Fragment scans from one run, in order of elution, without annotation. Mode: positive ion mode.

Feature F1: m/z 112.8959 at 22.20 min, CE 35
112.8961 ... 1.00; 71.0608 ... 0.35; 79.9250 ... 0.27

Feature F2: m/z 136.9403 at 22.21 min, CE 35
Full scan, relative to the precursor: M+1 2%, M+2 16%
62.9390 ... 1.00; 58.0293 ... 0.97; 66.9400 ... 0.89

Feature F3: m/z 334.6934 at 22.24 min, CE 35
112.8963 ... 1.00; 301.0473 ... 0.05; 211.2213 ... 0.05; 63.9871 ... 0.05; 300.0026 ... 0.05;
53.9366 ... 0.05; 101.8806 ... 0.04; 74.0878 ... 0.04; 277.3376 ... 0.04

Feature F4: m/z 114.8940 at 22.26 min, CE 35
79.0548 ... 1.00; 69.0703 ... 0.86; 55.0546 ... 0.30; 96.0812 ... 0.29

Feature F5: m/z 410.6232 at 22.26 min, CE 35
112.8962 ... 1.00; 114.8934 ... 0.24; 295.0676 ... 0.07; 273.2444 ... 0.07; 234.2965 ... 0.07;
260.7606 ... 0.07; 345.1275 ... 0.07; 314.1450 ... 0.06

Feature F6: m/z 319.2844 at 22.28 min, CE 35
112.8963 ... 1.00; 59.0495 ... 0.15; 105.1337 ... 0.13; 123.1554 ... 0.11; 92.8760 ... 0.10;
146.9955 ... 0.09; 273.9039 ... 0.09

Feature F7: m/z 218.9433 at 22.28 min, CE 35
108.9932 ... 1.00; 136.9404 ... 0.95; 160.8844 ... 0.88; 90.0685 ... 0.80

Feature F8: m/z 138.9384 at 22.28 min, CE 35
69.0337 ... 1.00; 56.0134 ... 0.45; 121.0404 ... 0.41; 87.9366 ... 0.38; 63.9278 ... 0.35

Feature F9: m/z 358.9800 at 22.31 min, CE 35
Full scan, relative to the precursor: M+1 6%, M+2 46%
116.0535 ... 1.00; 358.9812 ... 0.62; 88.0220 ... 0.58; 229.9741 ... 0.14; 149.9941 ... 0.09;
150.0008 ... 0.09; 150.0070 ... 0.08; 149.9553 ... 0.08; 330.7838 ... 0.08; 255.0749 ... 0.07;
298.0100 ... 0.07; 212.8508 ... 0.07; 283.0391 ... 0.07; 224.8126 ... 0.07

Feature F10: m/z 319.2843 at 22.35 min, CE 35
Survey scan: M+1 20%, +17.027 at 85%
112.8962 ... 1.00; 94.9300 ... 0.16; 240.7678 ... 0.11; 59.0493 ... 0.11; 79.0910 ... 0.11;
170.8488 ... 0.10

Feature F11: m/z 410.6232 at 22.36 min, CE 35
112.8963 ... 1.00; 114.8933 ... 0.26; 326.3875 ... 0.06; 74.8846 ... 0.06; 222.8050 ... 0.06

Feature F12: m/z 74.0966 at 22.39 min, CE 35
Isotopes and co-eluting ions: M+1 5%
74.0969 ... 1.00; 70.4583 ... 0.05

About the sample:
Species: Vibrio cholerae
MS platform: Thermo Fusion Orbitrap
Strain: N16961 background
Material: bacterial cells
Method: hilic pos
This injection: sample source: Bacterial origin; factor: mutanat
Project: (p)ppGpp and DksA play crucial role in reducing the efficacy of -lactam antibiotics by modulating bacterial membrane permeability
